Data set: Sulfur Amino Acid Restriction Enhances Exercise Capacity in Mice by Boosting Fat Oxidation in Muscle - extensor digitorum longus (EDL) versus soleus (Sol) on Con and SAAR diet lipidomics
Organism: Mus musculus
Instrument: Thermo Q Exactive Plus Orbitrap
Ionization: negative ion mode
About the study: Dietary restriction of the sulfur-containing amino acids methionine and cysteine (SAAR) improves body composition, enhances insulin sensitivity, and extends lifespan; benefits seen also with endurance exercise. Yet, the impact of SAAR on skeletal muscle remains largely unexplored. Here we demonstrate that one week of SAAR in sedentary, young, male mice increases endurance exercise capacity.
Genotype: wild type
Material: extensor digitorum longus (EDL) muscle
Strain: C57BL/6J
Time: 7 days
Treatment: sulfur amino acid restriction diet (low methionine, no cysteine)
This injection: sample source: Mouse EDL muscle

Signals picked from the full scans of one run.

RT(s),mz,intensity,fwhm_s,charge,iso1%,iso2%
1085,789.663,4.9e4,34,-,-,-
1085,253.145,4.4e4,8,-,-,-
1087,811.589,5.0e4,22,-,-,-
1087,490.302,4.6e4,90,-,-,-
1088,754.583,5.3e4,70,-,-,-
1088,961.890,5.2e4,10,-,-,-
1088,965.865,4.5e4,21,-,-,-
1088,222.830,4.2e4,17,-,-,-
1089,994.794,5.8e4,41,-,-,-
1089,808.740,5.1e4,8,-,-,-
1089,699.479,4.7e4,36,-,-,-
1091,743.336,4.7e4,18,-,-,-
1094,950.769,6.1e4,180,-,-,-
1094,201.077,4.9e4,21,-,-,-
1094,363.252,4.0e4,7,-,-,-
1095,505.499,7.5e4,14,-,-,-
1095,217.108,4.9e4,11,-,-,-
1095,911.819,4.5e4,10,-,-,-
1095,453.395,3.7e4,18,-,-,-
1096,977.796,7.7e4,192,-,-,-
1096,200.950,5.2e4,63,-,-,-
1096,805.452,4.5e4,13,-,-,-
1096,259.155,4.4e4,59,-,-,-
1096,310.177,4.1e4,24,-,-,-
1098,747.542,5.4e4,13,-,-,-
1098,417.322,5.2e4,79,-,-,-
1098,415.197,3.8e4,7,-,-,-
1099,836.457,1.0e5,18,1,47,-
1099,283.110,8.0e4,73,-,-,-
1099,849.673,5.2e4,6,-,-,-
1099,821.606,4.3e4,32,-,-,-
1099,202.940,4.2e4,14,-,-,-
1099,761.922,4.1e4,13,-,-,-
1099,228.205,4.1e4,7,-,-,-
1101,759.962,7.6e4,18,-,-,-
1101,301.129,5.4e4,62,-,-,-
1101,912.487,5.3e4,8,-,-,-
1101,343.140,5.1e4,29,-,-,-
1101,234.158,4.8e4,21,-,-,-
1102,744.266,6.6e4,13,-,-,-
1102,255.087,5.9e4,77,-,-,-
1102,381.231,5.5e4,48,-,-,-
1102,239.202,4.7e4,18,-,-,-
1102,743.981,3.4e4,13,-,-,-
1103,619.641,1.1e5,45,-,-,-
1103,736.212,5.2e4,25,-,-,-
1103,257.176,4.2e4,18,-,-,-
1105,387.203,5.9e4,45,-,-,-
1105,270.252,5.6e4,46,-,-,-
1105,791.636,5.3e4,21,-,-,-
1105,371.171,4.5e4,22,-,-,-
1106,680.638,6.2e4,53,-,-,-
1106,720.355,5.8e4,32,-,-,-
1106,709.648,4.7e4,45,-,-,-
1106,791.543,4.6e4,14,-,-,-
1106,654.579,4.4e4,17,-,-,-
1106,224.827,3.9e4,10,-,-,-
1108,752.716,8.8e4,10,-,-,-
1108,941.857,6.6e4,104,-,-,-
1108,726.672,6.3e4,32,-,-,-
1108,417.322,5.7e4,45,-,-,-
1108,341.161,5.6e4,14,-,-,-
1108,357.156,5.0e4,48,-,-,-
1108,213.113,4.5e4,24,-,-,-
1108,327.218,3.9e4,29,-,-,-
1109,277.181,6.3e4,159,-,-,-
1109,347.171,5.6e4,15,-,-,-
1109,341.206,5.0e4,18,-,-,-
1109,445.244,4.8e4,13,-,-,-
1110,646.954,6.0e4,39,-,-,-
1110,835.299,5.6e4,14,-,-,-
1110,805.647,4.7e4,14,-,-,-
1110,454.172,4.6e4,17,-,-,-
1112,971.877,8.6e4,32,-,-,-
1112,241.001,5.9e4,58,-,-,-
1112,331.140,5.3e4,10,-,-,-
1112,722.650,5.2e4,20,-,-,-
1112,286.000,4.6e4,20,-,-,-
1112,789.663,4.5e4,18,-,-,-
1113,764.713,8.9e4,13,-,-,-
1113,200.950,5.2e4,14,-,-,-
1113,479.254,4.9e4,18,-,-,-
1113,455.203,4.3e4,17,-,-,-
1115,797.602,5.2e4,38,-,-,-
1115,567.298,5.1e4,21,-,-,-
1115,283.155,4.9e4,11,-,-,-
1115,441.251,4.6e4,14,-,-,-
1115,371.124,4.2e4,27,-,-,-
1116,985.840,7.8e4,7,-,-,-
1116,982.774,7.2e4,181,-,-,-
1116,225.985,5.7e4,10,-,-,-
1116,297.135,4.8e4,13,-,-,-
1117,963.908,5.6e4,41,-,-,-
1117,433.141,5.5e4,46,-,-,-
1117,223.134,5.5e4,98,-,-,-
1117,427.307,5.3e4,62,-,-,-
1117,418.195,4.6e4,18,-,-,-
1119,224.827,4.9e4,18,-,-,-
1119,228.205,4.3e4,10,-,-,-
1120,885.902,1.1e5,17,1,74,-
1120,633.656,8.8e4,50,-,-,-
1120,721.028,6.0e4,10,-,-,-
1120,911.819,5.3e4,20,-,-,-
1120,907.537,5.3e4,20,-,-,-
1120,933.739,4.9e4,8,-,-,-
1120,934.565,4.6e4,13,-,-,-
1122,503.229,5.0e4,11,-,-,-
1122,761.926,4.5e4,11,-,-,-
1123,759.949,7.0e4,25,-,-,-
1123,999.771,6.0e4,105,-,-,-
1123,473.239,4.2e4,13,-,-,-
1124,758.650,5.4e4,34,-,-,-
1124,743.990,4.1e4,24,-,-,-
1126,283.415,8.4e4,98,-,-,-
1126,270.252,6.2e4,22,-,-,-
1126,405.213,5.3e4,43,-,-,-
1126,244.976,4.9e4,31,-,-,-
1126,225.113,4.6e4,29,-,-,-
1126,213.077,4.6e4,18,-,-,-
1126,384.171,4.4e4,8,-,-,-
1127,864.489,9.2e4,10,-,-,-
1127,519.280,4.3e4,14,-,-,-
1129,748.387,8.0e4,132,-,-,-
1129,804.293,6.5e4,87,-,-,-
1129,383.317,5.5e4,15,-,-,-
1129,497.215,5.3e4,39,-,-,-
1129,507.354,4.6e4,20,-,-,-
1129,201.941,4.6e4,17,-,-,-
1129,427.234,4.1e4,10,-,-,-
1130,863.618,9.0e4,177,-,-,-
1130,807.609,7.1e4,158,-,-,-
1130,834.604,5.5e4,31,-,-,-
1130,301.166,5.0e4,76,-,-,-
1130,663.969,4.6e4,10,-,-,-
1131,780.745,1.1e5,13,-,-,-
1131,255.102,8.4e4,73,-,-,-
1131,773.640,7.8e4,67,-,-,-
1133,824.772,7.6e4,8,-,-,-
1133,357.156,5.5e4,14,-,-,-
1133,371.171,5.5e4,18,-,-,-
1133,259.816,5.2e4,13,-,-,-
1133,277.217,4.7e4,10,-,-,-
1133,479.186,4.6e4,63,-,-,-
1133,477.234,4.4e4,14,-,-,-
1134,782.589,5.8e4,73,-,-,-
1134,415.198,5.4e4,7,-,-,-
1134,273.098,5.1e4,14,-,-,-
1134,697.639,4.6e4,11,-,-,-
1134,343.176,4.3e4,21,-,-,-
1136,729.678,7.2e4,8,-,-,-
1136,469.284,5.6e4,22,-,-,-
1136,694.557,5.1e4,11,-,-,-
1137,289.033,6.4e4,29,-,-,-
1137,307.158,5.8e4,62,-,-,-
1137,415.234,5.3e4,25,-,-,-
1137,911.819,5.1e4,17,-,-,-
1137,219.175,4.4e4,18,-,-,-
1137,285.098,4.3e4,8,-,-,-
1138,387.203,6.5e4,21,-,-,-
1138,792.744,6.3e4,10,-,-,-
1138,821.607,4.7e4,28,-,-,-
1138,936.879,4.0e4,11,-,-,-
1140,661.687,1.0e5,25,-,-,-
1140,521.530,9.8e4,20,-,-,-
1140,255.105,7.7e4,8,-,-,-
1140,231.087,5.0e4,42,-,-,-
1140,728.533,3.9e4,7,-,-,-
1141,992.816,4.5e4,13,-,-,-
1143,927.947,1.0e5,15,-,-,-
1143,838.787,9.6e4,11,1,58,-
1143,961.770,7.1e4,14,-,-,-
1143,524.333,5.8e4,20,-,-,-
1144,744.291,8.3e4,11,-,-,-
1144,803.632,7.8e4,88,-,-,-
1144,761.313,7.7e4,27,-,-,-
1144,255.366,7.2e4,27,-,-,-
1144,341.206,4.9e4,29,-,-,-
1144,239.202,4.6e4,31,-,-,-
1145,697.589,6.5e4,32,-,-,-
1145,477.939,6.1e4,11,-,-,-
1145,691.962,3.9e4,11,-,-,-
1145,355.286,3.9e4,7,-,-,-
1147,805.611,7.8e4,171,-,-,-
1147,966.870,6.1e4,13,-,-,-
1147,653.611,5.4e4,53,-,-,-
1147,243.087,4.9e4,14,-,-,-
1147,331.140,4.9e4,31,-,-,-
1148,283.419,8.2e4,13,-,-,-
1148,491.317,7.1e4,128,-,-,-
1148,327.254,5.7e4,8,-,-,-
1148,209.027,5.2e4,10,-,-,-
1148,234.158,5.1e4,8,-,-,-
1150,760.314,1.1e5,7,-,-,-
1150,675.703,8.2e4,41,1,55,-
1150,259.816,5.6e4,29,-,-,-
1150,312.299,5.6e4,67,-,-,-
1151,722.650,5.8e4,28,-,-,-
1151,201.077,5.2e4,15,-,-,-
1151,453.395,5.1e4,21,-,-,-
1152,742.982,9.2e4,15,-,-,-
1152,255.102,8.9e4,66,-,-,-
1152,306.704,5.1e4,8,-,-,-
1152,571.498,5.0e4,10,-,-,-
1152,302.710,4.9e4,11,-,-,-
1152,761.930,4.5e4,25,-,-,-
1154,892.519,5.8e4,20,-,-,-
1154,427.306,5.7e4,18,-,-,-
1154,283.155,5.5e4,24,-,-,-
1154,489.272,4.9e4,11,-,-,-
1155,804.293,6.8e4,25,-,-,-
1155,978.799,4.9e4,73,-,-,-
1157,808.776,7.8e4,7,-,-,-
1157,292.025,5.2e4,11,-,-,-
1157,299.202,4.8e4,10,-,-,-
1159,963.785,8.8e4,15,-,-,-
1159,415.234,6.4e4,59,-,-,-
1159,383.317,6.3e4,34,-,-,-
1159,299.114,6.3e4,62,-,-,-
1159,271.192,4.5e4,6,-,-,-
1161,820.777,6.0e4,6,-,-,-
1161,454.209,5.7e4,24,-,-,-
1161,387.166,5.5e4,18,-,-,-
1162,255.362,9.1e4,136,-,-,-
1162,703.734,8.9e4,36,-,-,-
1162,969.995,6.7e4,14,-,-,-
1162,418.195,5.8e4,41,-,-,-
1162,745.279,5.5e4,21,-,-,-
1164,549.561,8.4e4,45,-,-,-
1164,225.985,7.0e4,34,-,-,-
1164,722.650,6.6e4,90,-,-,-
1164,213.113,5.6e4,32,-,-,-
1164,807.610,5.5e4,25,-,-,-
1164,663.914,4.7e4,14,-,-,-
1165,803.631,7.6e4,13,-,-,-
1165,758.651,7.2e4,57,-,-,-
1165,411.348,5.7e4,13,-,-,-
1165,228.205,4.8e4,10,-,-,-
1166,313.175,7.5e4,120,-,-,-
1166,304.707,7.1e4,146,-,-,-
1166,231.087,6.2e4,10,-,-,-
1166,941.857,5.7e4,18,-,-,-
1166,205.090,5.4e4,10,-,-,-
1166,396.393,5.1e4,8,-,-,-
1166,661.917,4.9e4,46,-,-,-
1166,203.108,4.8e4,13,-,-,-
1166,697.638,4.7e4,14,-,-,-
1168,822.791,1.1e5,14,1,57,-
1168,479.323,7.3e4,60,-,-,-
1168,331.176,6.5e4,31,-,-,-
1168,403.174,6.2e4,14,-,-,-
1168,341.270,5.6e4,32,-,-,-
1168,704.738,5.4e4,22,-,-,-
1168,285.098,4.5e4,8,-,-,-
1169,311.151,7.9e4,21,-,-,-
1169,944.605,6.5e4,6,-,-,-
1169,234.158,5.7e4,36,-,-,-
1169,489.272,5.6e4,22,-,-,-
1169,763.269,4.4e4,18,-,-,-
1171,913.706,1.1e5,8,1,89,62
1171,791.636,6.2e4,36,-,-,-
1171,371.124,4.8e4,15,-,-,-
1171,443.262,4.6e4,15,-,-,-
1172,321.174,5.1e4,17,-,-,-
1172,429.213,4.6e4,8,-,-,-
1172,275.169,4.5e4,8,-,-,-
1173,745.781,6.8e4,38,-,-,-
1173,821.562,5.7e4,92,-,-,-
1173,821.607,5.7e4,22,-,-,-
1175,720.354,6.0e4,22,-,-,-
1175,443.228,4.7e4,14,-,-,-
1176,270.252,6.2e4,42,-,-,-
1178,325.311,7.5e4,24,-,-,-
1178,240.981,6.1e4,39,-,-,-
1178,405.213,5.5e4,28,-,-,-
1178,239.093,5.0e4,15,-,-,-
1178,485.277,4.2e4,13,-,-,-
1179,236.096,6.6e4,24,-,-,-
1179,246.953,5.3e4,25,-,-,-
1179,371.207,5.3e4,46,-,-,-
1179,527.256,4.3e4,7,-,-,-
1180,744.278,9.6e4,25,-,-,-
1180,717.749,8.5e4,42,-,-,-
1180,758.982,7.9e4,25,-,-,-
1180,938.541,7.9e4,8,-,-,-
1180,382.171,7.1e4,102,-,-,-
1180,507.354,6.1e4,41,-,-,-
1180,502.209,6.1e4,75,-,-,-
1180,736.214,6.0e4,38,-,-,-
1180,209.027,5.9e4,35,-,-,-
1180,747.645,5.8e4,34,-,-,-
1180,663.914,5.5e4,8,-,-,-
1182,742.989,9.3e4,22,-,-,-
1182,299.202,6.5e4,36,-,-,-
1182,289.129,6.2e4,31,-,-,-
1182,403.174,6.1e4,22,-,-,-
1182,371.171,5.9e4,22,-,-,-
1182,726.673,5.9e4,50,-,-,-
1182,743.981,5.1e4,21,-,-,-
1183,283.415,8.6e4,55,-,-,-
1183,295.155,7.1e4,158,-,-,-
1183,563.578,7.1e4,14,-,-,-
1183,301.202,5.8e4,17,-,-,-
1183,292.025,5.7e4,13,-,-,-
1183,477.235,5.6e4,11,-,-,-
1183,384.171,5.4e4,10,-,-,-
1183,982.865,4.9e4,10,-,-,-
1185,371.124,6.8e4,34,-,-,-
1185,804.293,5.2e4,11,-,-,-
1186,414.159,7.4e4,115,-,-,-
1186,447.224,6.2e4,67,-,-,-
1186,286.000,6.2e4,41,-,-,-
1186,992.817,5.5e4,22,-,-,-
1186,251.129,5.3e4,10,-,-,-
1186,445.208,5.2e4,13,-,-,-
1186,453.395,4.9e4,25,-,-,-
1187,942.740,1.1e5,10,1,62,-
1187,744.290,8.7e4,15,-,-,-
1187,283.419,8.5e4,25,-,-,-
1187,766.614,7.1e4,218,-,-,-
1187,719.343,6.1e4,21,-,-,-
1187,323.151,5.7e4,11,-,-,-
1187,441.251,5.7e4,52,-,-,-
1187,797.382,5.5e4,17,-,-,-
1187,415.198,4.9e4,20,-,-,-
1189,255.124,7.5e4,95,-,-,-
1189,503.229,6.0e4,32,-,-,-
1189,459.260,5.7e4,7,-,-,-
1189,433.208,5.3e4,17,-,-,-
1189,549.291,4.8e4,10,-,-,-
1190,383.317,5.9e4,34,-,-,-
1190,271.155,5.2e4,7,-,-,-
1190,449.239,4.8e4,17,-,-,-
1192,211.986,7.6e4,50,-,-,-
1192,445.244,6.5e4,27,-,-,-
1192,343.213,5.7e4,35,-,-,-
1193,411.348,6.9e4,18,-,-,-
1193,805.611,5.8e4,69,-,-,-
1193,790.540,5.6e4,17,-,-,-
1193,770.362,5.1e4,10,-,-,-
1193,734.955,5.0e4,11,-,-,-
1194,479.254,6.5e4,97,-,-,-
1194,385.140,6.5e4,59,-,-,-
1194,401.181,6.0e4,25,-,-,-
1194,498.171,5.8e4,8,-,-,-
1194,253.145,4.9e4,13,-,-,-
1194,477.234,4.9e4,10,-,-,-
1194,745.291,4.8e4,20,-,-,-
1194,209.155,4.6e4,14,-,-,-
1196,267.144,9.0e4,94,-,-,-
1196,225.985,8.0e4,43,-,-,-
1196,752.698,6.1e4,45,-,-,-
1196,287.150,6.0e4,46,-,-,-
1196,820.653,5.9e4,22,-,-,-
1196,313.192,5.0e4,11,-,-,-
1197,311.151,8.4e4,13,-,-,-
1197,454.208,7.2e4,70,-,-,-
1197,236.096,5.5e4,13,-,-,-
1197,341.223,5.2e4,20,-,-,-
1199,283.111,8.6e4,70,-,-,-
1199,297.171,5.9e4,32,-,-,-
1199,787.828,5.3e4,34,-,-,-
1199,734.939,5.2e4,15,-,-,-
1199,201.904,5.1e4,13,-,-,-
1199,228.205,4.7e4,21,-,-,-
1200,343.140,7.2e4,84,-,-,-
1200,297.135,6.5e4,73,-,-,-
1200,313.130,5.7e4,101,-,-,-
1201,680.638,8.7e4,69,-,-,-
1201,217.108,6.3e4,18,-,-,-
1201,719.343,5.5e4,14,-,-,-
1201,203.108,4.8e4,13,-,-,-
1201,219.175,4.2e4,11,-,-,-
1203,742.998,8.3e4,18,-,-,-
1203,759.974,8.0e4,18,-,-,-
1203,321.174,5.8e4,15,-,-,-
1204,944.757,1.0e5,11,1,65,-
1204,202.903,6.1e4,42,-,-,-
1204,239.202,5.7e4,31,-,-,-
1204,773.640,5.4e4,10,-,-,-
1204,325.311,5.4e4,6,-,-,-
1204,567.298,5.3e4,20,-,-,-
1204,791.636,5.2e4,7,-,-,-
1206,479.186,5.8e4,63,-,-,-
1206,497.215,5.6e4,21,-,-,-
1206,666.360,5.4e4,11,-,-,-
1206,301.202,4.9e4,38,-,-,-
1206,384.171,4.7e4,21,-,-,-
1206,646.954,4.3e4,11,-,-,-
1207,475.256,7.2e4,71,-,-,-
1207,286.000,5.8e4,24,-,-,-
1207,811.588,5.4e4,43,-,-,-
1208,473.310,5.7e4,24,-,-,-
1210,821.562,6.8e4,31,-,-,-
1210,405.213,6.2e4,43,-,-,-
1210,736.227,5.6e4,7,-,-,-
1210,355.177,4.7e4,6,-,-,-
1211,744.282,9.5e4,10,-,-,-
1211,453.395,7.0e4,17,-,-,-
1211,409.405,5.6e4,34,-,-,-
1211,720.353,5.4e4,25,-,-,-
